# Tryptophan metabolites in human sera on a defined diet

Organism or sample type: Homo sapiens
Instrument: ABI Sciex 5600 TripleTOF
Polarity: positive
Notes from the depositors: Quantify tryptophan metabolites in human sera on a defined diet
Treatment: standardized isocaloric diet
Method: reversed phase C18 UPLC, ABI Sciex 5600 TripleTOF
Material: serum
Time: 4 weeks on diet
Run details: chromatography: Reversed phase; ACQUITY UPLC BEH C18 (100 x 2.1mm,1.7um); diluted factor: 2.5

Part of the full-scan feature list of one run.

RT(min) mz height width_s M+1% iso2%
18.48 111.089 7.4e1 9 - -
18.48 219.234 7.4e1 14 - -
18.48 137.109 7.1e1 14 - -
18.48 107.094 7.0e1 28 - -
18.52 279.264 2.1e2 46 - -
18.52 367.347 1.7e2 25 - -
18.52 475.439 1.5e2 23 - -
18.52 123.128 1.3e2 16 - -
18.52 381.328 1.2e2 16 - -
18.52 447.399 1.1e2 30 - -
18.52 237.136 6.4e1 18 - -
18.55 138.140 5.7e1 25 - -
18.59 494.423 4.8e2 14 - -
18.59 261.177 3.1e2 37 - -
18.59 429.369 1.6e2 57 - -
18.59 447.392 1.4e2 44 - -
18.59 480.393 1.4e2 30 - -
18.59 113.142 1.3e2 55 - -
18.59 445.382 1.3e2 25 - -
18.59 408.301 1.3e2 16 - -
18.59 491.431 1.2e2 23 44 -
18.59 473.405 1.2e2 25 - -
18.59 299.291 1.1e2 37 - -
18.59 355.152 9.6e1 53 - -
18.59 412.824 9.3e1 18 - -
18.59 323.187 7.5e1 28 - -
18.59 242.310 7.3e1 30 - -
18.63 496.472 1.2e2 25 - -
18.63 366.414 8.0e1 30 - -
18.67 467.429 2.1e2 21 - -
18.67 477.499 1.5e2 9 - -
18.67 493.446 1.4e2 16 - -
18.67 268.136 9.4e1 18 - -
18.67 490.419 8.8e1 30 - -
18.67 394.345 8.4e1 32 - -
18.67 401.388 6.8e1 28 - -
18.67 218.134 6.2e1 14 - -
18.67 97.961 5.6e1 32 - -
18.67 185.096 4.7e1 28 - -
18.67 113.044 3.9e1 18 - -
18.71 395.378 1.0e2 41 - -
18.71 171.117 9.6e1 87 - -
18.71 313.315 7.9e1 16 - -
18.71 413.374 7.7e1 11 - -
18.71 253.208 5.8e1 28 - -
18.71 149.106 4.8e1 18 - -
18.75 303.253 3.7e2 11 - -
18.75 495.465 3.6e2 25 - -
18.75 487.420 3.4e2 11 36 -
18.75 419.366 3.2e2 25 - -
18.75 407.798 2.9e2 23 - -
18.75 384.372 2.8e2 9 - -
18.75 441.354 2.6e2 32 27 -
18.75 291.303 2.5e2 7 - -
18.75 447.438 2.2e2 44 - -
18.75 408.797 2.2e2 18 - -
18.75 430.428 2.0e2 53 - -
18.75 369.359 1.9e2 14 - -
18.75 469.423 1.9e2 32 - -
18.75 338.382 1.8e2 28 - -
18.75 415.324 1.8e2 39 - -
18.75 383.339 1.7e2 14 - -
18.75 406.800 1.7e2 9 - -
18.75 334.203 1.6e2 14 - -
18.75 283.207 1.5e2 28 - -
18.75 433.418 1.5e2 30 - -
18.75 300.184 1.4e2 23 - -
18.75 320.235 1.4e2 41 - -
18.75 383.410 1.2e2 18 - -
18.75 311.180 1.1e2 21 - -
18.75 209.138 1.0e2 14 - -
18.75 326.417 1.0e2 16 - -
18.75 371.145 9.7e1 60 - -
18.75 341.310 8.9e1 16 - -
18.75 395.436 8.9e1 16 - -
18.75 188.074 8.5e1 101 - -
18.75 342.315 8.3e1 44 - -
18.75 355.328 7.8e1 39 - -
18.75 336.168 6.3e1 21 - -
18.75 257.255 6.1e1 25 - -
18.75 481.393 6.1e1 21 - -
18.78 54.035 1.2e2 28 - -
18.78 359.358 7.9e1 14 - -
18.78 194.138 6.7e1 55 - -
18.78 331.249 6.7e1 18 - -
18.78 179.124 6.1e1 51 - -
18.78 161.117 3.9e1 34 - -
18.82 443.389 1.9e2 23 - -
18.82 449.419 1.6e2 51 - -
18.82 341.347 7.4e1 28 - -
18.82 373.318 6.4e1 25 - -
18.82 445.420 5.9e1 21 - -
18.82 240.223 4.6e1 21 - -
18.82 165.109 4.3e1 18 - -
18.86 251.228 1.0e2 18 - -
18.86 396.376 7.5e1 14 - -
18.86 477.364 5.6e1 25 - -
18.90 436.395 1.0e2 32 - -
18.90 437.411 9.6e1 16 - -
18.90 204.161 6.8e1 23 - -
